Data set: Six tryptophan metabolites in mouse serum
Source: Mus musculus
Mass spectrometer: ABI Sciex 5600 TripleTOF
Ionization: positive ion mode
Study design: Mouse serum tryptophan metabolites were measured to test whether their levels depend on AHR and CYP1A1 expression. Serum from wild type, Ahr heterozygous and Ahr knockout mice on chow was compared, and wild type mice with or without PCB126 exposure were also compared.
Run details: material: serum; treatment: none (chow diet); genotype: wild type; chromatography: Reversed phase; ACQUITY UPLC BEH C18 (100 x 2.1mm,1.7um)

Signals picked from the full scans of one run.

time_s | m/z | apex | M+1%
13 | 327.0776 | 4.6e1 | -
13 | 353.8692 | 3.5e1 | -
16 | 62.8656 | 7.9e1 | -
16 | 123.0542 | 6.6e1 | -
18 | 241.2509 | 8.0e1 | -
18 | 393.2922 | 7.1e1 | -
18 | 163.9403 | 4.0e1 | -
18 | 219.8988 | 3.5e1 | -
21 | 265.8584 | 3.1e1 | -
26 | 235.1673 | 5.0e1 | -
29 | 141.9362 | 6.5e1 | -
29 | 398.7613 | 6.1e1 | -
29 | 107.9502 | 3.5e1 | -
29 | 298.2369 | 3.4e1 | -
29 | 282.8474 | 3.3e1 | -
29 | 84.0448 | 2.7e1 | -
31 | 332.2788 | 6.2e1 | -
31 | 174.9539 | 5.5e1 | -
31 | 221.1518 | 4.6e1 | -
31 | 191.1041 | 4.5e1 | -
31 | 139.9875 | 4.5e1 | -
31 | 177.0903 | 3.6e1 | -
31 | 355.1101 | 3.3e1 | -
31 | 74.0610 | 2.9e1 | -
34 | 247.8903 | 7.8e1 | -
34 | 126.9679 | 7.8e1 | -
34 | 361.2368 | 6.6e1 | -
34 | 144.9587 | 5.3e1 | -
34 | 145.1320 | 4.9e1 | -
34 | 203.0532 | 4.2e1 | -
34 | 218.9290 | 3.7e1 | -
34 | 113.9401 | 3.3e1 | -
34 | 228.0843 | 3.3e1 | -
36 | 392.2879 | 7.3e1 | -
36 | 279.8594 | 4.3e1 | -
36 | 263.2377 | 3.8e1 | -
36 | 390.8218 | 3.6e1 | -
36 | 153.1257 | 3.1e1 | -
39 | 98.9606 | 8.1e1 | -
39 | 359.2045 | 5.1e1 | -
39 | 223.0620 | 4.9e1 | -
39 | 336.8628 | 4.6e1 | -
39 | 162.9692 | 4.2e1 | -
42 | 326.8370 | 5.1e1 | -
42 | 108.9601 | 3.1e1 | -
42 | 116.1050 | 2.9e1 | -
44 | 130.9658 | 1.1e3 | -
44 | 184.0575 | 5.2e1 | -
44 | 178.1220 | 3.1e1 | -
47 | 194.1172 | 2.0e2 | -
47 | 184.9857 | 8.3e1 | -
47 | 115.9628 | 4.0e1 | -
47 | 185.9263 | 3.8e1 | -
49 | 122.9631 | 1.3e2 | -
65 | 207.1970 | 1.0e3 | -
67 | 119.0891 | 1.2e3 | -
67 | 127.0395 | 1.1e3 | -
67 | 109.0276 | 7.4e2 | -
67 | 246.3325 | 6.0e2 | -
70 | 162.0752 | 1.2e3 | -
70 | 70.0645 | 1.1e3 | -
73 | 323.1453 | 6.6e2 | -
73 | 98.9842 | 4.1e2 | -
75 | 527.1565 | 1.1e3 | -
75 | 175.0713 | 7.4e2 | -
75 | 142.0489 | 5.2e2 | -
75 | 272.9648 | 1.3e2 | -
78 | 747.1685 | 1.3e3 | -
78 | 157.0102 | 1.3e3 | -
78 | 229.1181 | 8.7e2 | -
78 | 270.9680 | 2.4e2 | -
80 | 218.0588 | 1.2e3 | -
83 | 318.0671 | 6.4e2 | -
83 | 131.9291 | 2.8e2 | -
88 | 148.0964 | 1.3e3 | -
88 | 304.1488 | 9.6e2 | -
88 | 144.0648 | 9.1e2 | -
88 | 358.1133 | 6.7e2 | -
88 | 236.9965 | 6.4e2 | -
88 | 85.0291 | 6.2e2 | -
88 | 310.1125 | 5.6e2 | -
88 | 53.0133 | 3.8e2 | -
88 | 486.1102 | 3.7e2 | -
91 | 314.0822 | 8.6e2 | -
91 | 233.9830 | 4.6e2 | -
91 | 161.0944 | 3.6e2 | -
93 | 388.1081 | 1.2e3 | -
93 | 152.0318 | 1.1e3 | -
93 | 84.0439 | 7.0e2 | -
93 | 214.1204 | 3.2e2 | -
96 | 280.0899 | 7.5e2 | -
96 | 470.0997 | 6.9e2 | -
99 | 229.1537 | 1.3e3 | 17
101 | 329.0902 | 3.7e2 | -
104 | 162.9969 | 1.1e3 | -
104 | 213.9788 | 7.9e2 | 14
104 | 73.0280 | 6.7e2 | -
104 | 393.0327 | 6.0e2 | -
104 | 292.9800 | 5.9e2 | -
104 | 241.1538 | 4.5e2 | -
104 | 171.1121 | 4.4e2 | -
104 | 372.9747 | 4.0e2 | -
104 | 113.9623 | 3.6e2 | -
104 | 387.9420 | 3.5e2 | -
104 | 270.9237 | 3.0e2 | -
104 | 191.0418 | 2.8e2 | -
104 | 140.0670 | 2.7e2 | -
104 | 355.0163 | 2.0e2 | -
104 | 388.9480 | 2.0e2 | -
104 | 337.0438 | 1.8e2 | -
104 | 172.9532 | 1.5e2 | -
104 | 304.9281 | 1.4e2 | -
104 | 249.0059 | 7.3e1 | -
106 | 229.0670 | 3.2e2 | -
106 | 457.0878 | 3.0e2 | -
106 | 273.9757 | 2.4e2 | -
106 | 217.9505 | 1.7e2 | -
106 | 203.1023 | 1.5e2 | -
106 | 371.6038 | 1.3e2 | -
106 | 197.9828 | 1.2e2 | -
106 | 133.9269 | 1.0e2 | -
106 | 197.0047 | 9.3e1 | -
109 | 231.0832 | 7.3e2 | -
109 | 221.0911 | 7.1e2 | -
109 | 108.0799 | 3.3e2 | -
109 | 142.0487 | 1.4e2 | -
109 | 134.0811 | 7.5e1 | -
109 | 210.9275 | 7.2e1 | -
109 | 275.1588 | 6.9e1 | -
111 | 322.1055 | 9.5e2 | -
111 | 251.0629 | 5.7e2 | -
111 | 129.0645 | 2.1e2 | -
111 | 113.0340 | 2.0e2 | -
111 | 143.9579 | 9.8e1 | -
111 | 210.0369 | 8.4e1 | -
114 | 141.9578 | 9.0e2 | -
114 | 291.1042 | 6.0e2 | -
114 | 97.9682 | 3.2e2 | -
114 | 280.9947 | 1.6e2 | -
117 | 137.0450 | 4.0e2 | -
117 | 332.9581 | 2.2e2 | -
117 | 269.0865 | 1.9e2 | -
117 | 408.1473 | 1.6e2 | -
117 | 138.0492 | 9.1e1 | -
117 | 173.0794 | 6.9e1 | -
117 | 154.9651 | 6.5e1 | -
119 | 237.0872 | 2.6e2 | -
119 | 392.2859 | 9.5e1 | -
119 | 332.0961 | 7.4e1 | -
119 | 159.1133 | 6.1e1 | -
122 | 291.0691 | 6.7e2 | -
122 | 217.9866 | 4.1e2 | -
122 | 149.0190 | 3.5e2 | -
122 | 359.9823 | 3.1e2 | -
122 | 351.0972 | 3.0e2 | -
122 | 335.1219 | 2.9e2 | -
122 | 174.1222 | 2.4e2 | -
122 | 298.9966 | 2.2e2 | -
122 | 352.0065 | 1.9e2 | -
122 | 256.9429 | 1.9e2 | -
122 | 339.0332 | 1.9e2 | -
122 | 381.9629 | 1.7e2 | -
122 | 430.0762 | 1.2e2 | -
122 | 265.0214 | 1.2e2 | -
122 | 87.0434 | 1.1e2 | -
122 | 315.1114 | 6.8e1 | -
122 | 196.9466 | 6.5e1 | -
122 | 115.9627 | 6.3e1 | -
124 | 262.0134 | 1.2e3 | -
124 | 154.0831 | 1.1e3 | -
124 | 263.0199 | 1.1e3 | -
124 | 87.0990 | 8.8e2 | -
124 | 361.1173 | 7.8e2 | 35
124 | 204.9789 | 7.1e2 | -
124 | 127.0360 | 6.3e2 | -
124 | 367.0662 | 6.3e2 | -
124 | 366.0604 | 6.2e2 | -
124 | 69.0691 | 5.8e2 | -
124 | 360.9880 | 5.2e2 | -
124 | 345.0160 | 4.3e2 | -
124 | 387.0297 | 3.3e2 | -
124 | 388.0382 | 1.9e2 | -
124 | 164.9203 | 1.8e2 | -
124 | 338.0304 | 1.4e2 | -
124 | 115.0743 | 1.4e2 | -
124 | 307.0443 | 1.4e2 | -
124 | 145.9299 | 1.4e2 | -
124 | 142.9385 | 1.4e2 | -
124 | 305.9985 | 1.3e2 | -
124 | 302.0942 | 1.3e2 | -
124 | 98.9620 | 1.2e2 | -
124 | 372.0673 | 7.4e1 | -
124 | 189.9915 | 4.8e1 | -
127 | 408.0940 | 5.2e2 | -
127 | 390.1410 | 3.6e2 | -
127 | 247.0483 | 2.1e2 | -
127 | 171.0629 | 1.9e2 | -
127 | 326.0869 | 1.8e2 | -
127 | 114.9705 | 1.8e2 | -
127 | 247.9619 | 1.7e2 | -
127 | 313.1416 | 1.6e2 | -
127 | 206.9789 | 1.6e2 | -
127 | 88.8011 | 1.4e2 | -
127 | 409.0107 | 1.3e2 | -
127 | 249.1833 | 1.1e2 | -
127 | 189.0077 | 1.1e2 | -
127 | 442.1392 | 1.1e2 | -
127 | 283.9921 | 1.1e2 | -
127 | 85.8296 | 9.5e1 | -
127 | 163.0760 | 8.2e1 | -
127 | 173.0282 | 8.0e1 | -
127 | 245.0744 | 7.6e1 | -
130 | 175.0474 | 6.0e2 | -
130 | 136.0387 | 4.8e2 | -
130 | 458.0341 | 2.6e2 | -
130 | 185.0423 | 2.4e2 | -
130 | 420.1534 | 1.7e2 | -
130 | 205.0582 | 1.3e2 | -
130 | 145.0475 | 1.3e2 | -
132 | 153.0644 | 1.3e3 | -
132 | 86.0602 | 6.7e2 | -
132 | 428.0800 | 2.5e2 | -
132 | 413.2643 | 1.5e2 | -
132 | 136.0610 | 1.2e2 | -
132 | 444.2345 | 1.2e2 | -
132 | 110.0081 | 1.1e2 | -
132 | 62.8657 | 8.5e1 | -
132 | 85.0276 | 6.4e1 | -
132 | 56.9419 | 6.3e1 | -
135 | 203.9719 | 4.0e2 | -
135 | 194.9503 | 1.8e2 | -
135 | 520.1307 | 1.8e2 | -
137 | 177.0621 | 2.5e2 | -
137 | 372.0945 | 1.5e2 | -
137 | 150.0529 | 1.3e2 | -
140 | 109.0751 | 8.2e2 | -
140 | 176.0649 | 5.2e2 | -
140 | 135.4488 | 2.9e2 | -
140 | 55.0101 | 1.5e2 | -
140 | 71.9279 | 6.1e1 | -
143 | 167.4161 | 3.7e2 | -
143 | 437.0640 | 3.0e2 | -
143 | 143.9582 | 2.5e2 | -
143 | 374.0700 | 1.7e2 | -
143 | 185.0922 | 1.5e2 | -
145 | 322.1148 | 2.2e2 | -
145 | 371.0981 | 2.1e2 | -
145 | 392.2847 | 1.9e2 | -
145 | 332.9552 | 1.8e2 | -
145 | 310.1130 | 1.7e2 | -
145 | 409.0848 | 1.4e2 | -
145 | 119.0869 | 1.3e2 | -
145 | 115.0089 | 1.2e2 | -
148 | 177.1016 | 1.2e3 | -
148 | 204.1224 | 2.6e2 | -
148 | 291.9501 | 9.2e1 | -
150 | 308.0894 | 3.9e2 | -
150 | 194.1163 | 2.3e2 | -
150 | 313.1456 | 1.6e2 | -
150 | 333.0883 | 1.2e2 | -
150 | 133.9266 | 1.0e2 | -
150 | 124.9647 | 9.4e1 | -
150 | 201.1232 | 9.2e1 | -
153 | 191.0817 | 6.9e2 | -
153 | 327.5901 | 5.7e2 | -
153 | 182.0793 | 4.3e2 | -
153 | 217.1162 | 3.9e2 | -
153 | 484.1153 | 3.0e2 | -
153 | 149.0191 | 2.8e2 | -
153 | 341.0937 | 2.4e2 | -
153 | 328.0852 | 2.1e2 | -
153 | 235.1645 | 1.4e2 | -
153 | 161.0947 | 1.3e2 | -
153 | 145.0484 | 1.1e2 | -
156 | 340.0565 | 2.4e2 | -
156 | 301.1403 | 2.0e2 | -
156 | 328.5872 | 1.6e2 | -
156 | 299.1166 | 1.0e2 | -
156 | 308.1264 | 8.9e1 | -
158 | 655.1662 | 7.3e2 | 34
158 | 144.0644 | 4.9e2 | -
158 | 318.0001 | 3.3e2 | -
161 | 189.0855 | 3.0e2 | -
163 | 477.1053 | 6.2e2 | 21
163 | 122.0955 | 6.0e2 | -
163 | 308.0848 | 3.3e2 | -
163 | 393.0710 | 2.7e2 | -
163 | 368.1488 | 2.3e2 | -
163 | 68.9932 | 1.3e2 | -
163 | 363.0338 | 1.1e2 | -
163 | 154.9661 | 5.3e1 | -
166 | 243.0834 | 1.0e3 | -
166 | 185.0797 | 4.4e2 | -
166 | 469.1057 | 3.2e2 | -
166 | 166.0473 | 2.6e2 | -
166 | 379.1367 | 2.5e2 | -
166 | 210.9230 | 7.9e1 | -
168 | 112.9550 | 4.4e2 | -
168 | 140.0677 | 3.6e2 | -
168 | 159.9630 | 6.5e1 | -
171 | 130.9657 | 6.2e2 | -
171 | 280.1019 | 2.8e2 | -
171 | 172.0964 | 2.2e2 | -
171 | 208.9431 | 2.2e2 | -
171 | 212.0891 | 2.0e2 | -
171 | 245.0786 | 9.3e1 | -
171 | 275.0187 | 8.1e1 | -
174 | 127.0726 | 4.7e2 | -
174 | 257.1478 | 1.4e2 | -
174 | 171.0617 | 8.2e1 | -
174 | 72.0805 | 5.7e1 | -
176 | 183.0749 | 2.6e2 | -
176 | 71.9290 | 6.7e1 | -
179 | 240.1008 | 1.0e3 | -
179 | 107.0484 | 9.0e2 | -
179 | 121.0640 | 1.8e2 | -
179 | 55.0075 | 1.6e2 | -
179 | 134.0805 | 1.1e2 | -
181 | 303.0724 | 1.2e3 | -
181 | 325.0540 | 8.6e2 | -
181 | 392.2882 | 3.6e2 | -
181 | 371.3142 | 3.2e2 | -
181 | 193.9212 | 2.6e2 | -
181 | 258.8847 | 2.4e2 | -
181 | 59.0487 | 1.4e2 | -
181 | 89.9390 | 1.4e2 | -
181 | 309.2064 | 1.3e2 | -
181 | 182.9863 | 1.0e2 | -
181 | 56.9418 | 8.3e1 | -
184 | 358.2022 | 3.3e2 | -
184 | 234.9461 | 2.3e2 | -
184 | 137.0446 | 2.3e2 | -
184 | 142.9597 | 1.1e2 | -
184 | 123.0543 | 7.2e1 | -
187 | 373.1610 | 1.1e3 | 19
187 | 392.1481 | 5.9e2 | -
187 | 177.9475 | 1.1e2 | -
187 | 190.9325 | 8.6e1 | -
187 | 128.9707 | 4.1e1 | -
189 | 158.9609 | 6.1e2 | 15
189 | 395.1433 | 1.4e2 | -
189 | 195.9139 | 1.0e2 | -
189 | 384.3123 | 6.0e1 | -
189 | 162.1123 | 4.9e1 | -
189 | 97.0263 | 3.6e1 | -
192 | 113.1069 | 1.6e2 | -
192 | 231.1329 | 1.4e2 | -
192 | 221.0912 | 9.8e1 | -
192 | 128.9500 | 8.1e1 | -
192 | 136.9205 | 8.0e1 | -
192 | 202.9508 | 7.4e1 | -
192 | 173.0771 | 6.6e1 | -
192 | 100.0753 | 6.6e1 | -
192 | 84.9591 | 5.1e1 | -
194 | 275.8873 | 1.9e2 | -
194 | 375.0967 | 1.8e2 | -
194 | 284.8709 | 1.5e2 | -
194 | 235.1696 | 1.2e2 | -
194 | 156.9645 | 1.2e2 | -
194 | 403.1288 | 1.2e2 | -
194 | 167.9168 | 5.9e1 | -
194 | 56.1553 | 5.6e1 | -
194 | 371.6033 | 5.0e1 | -
194 | 157.0814 | 4.9e1 | -
194 | 145.9287 | 4.7e1 | -
197 | 232.9061 | 4.8e1 | -
197 | 53.8442 | 4.7e1 | -
200 | 168.0624 | 1.1e3 | -
200 | 146.0800 | 2.2e2 | -
200 | 190.0437 | 1.9e2 | -
200 | 229.1413 | 1.1e2 | -
200 | 262.8881 | 1.1e2 | -
200 | 257.2502 | 7.8e1 | -
200 | 186.9562 | 7.6e1 | -
202 | 328.1392 | 1.3e3 | -
202 | 373.1167 | 1.2e3 | -
202 | 310.1274 | 7.2e2 | -
202 | 350.1201 | 1.9e2 | -
202 | 413.2664 | 1.6e2 | -
202 | 484.1191 | 1.6e2 | -
202 | 307.5845 | 1.3e2 | -
202 | 309.2008 | 1.3e2 | -
202 | 279.1514 | 1.2e2 | -
202 | 56.9646 | 7.6e1 | -
202 | 306.8511 | 6.8e1 | -
205 | 53.0132 | 5.1e2 | -
205 | 308.0902 | 4.9e2 | -
205 | 194.1176 | 2.4e2 | -
205 | 265.0949 | 1.5e2 | -
207 | 412.1255 | 6.1e2 | -
207 | 199.0286 | 2.1e2 | -
210 | 335.1275 | 3.9e2 | -
210 | 140.0679 | 2.5e2 | -
210 | 183.0649 | 1.8e2 | -
210 | 129.0525 | 9.8e1 | -
210 | 215.0160 | 9.7e1 | -
210 | 145.0501 | 7.4e1 | -
212 | 185.0802 | 9.9e2 | -
212 | 102.0904 | 8.6e2 | -
212 | 257.1000 | 4.8e2 | -
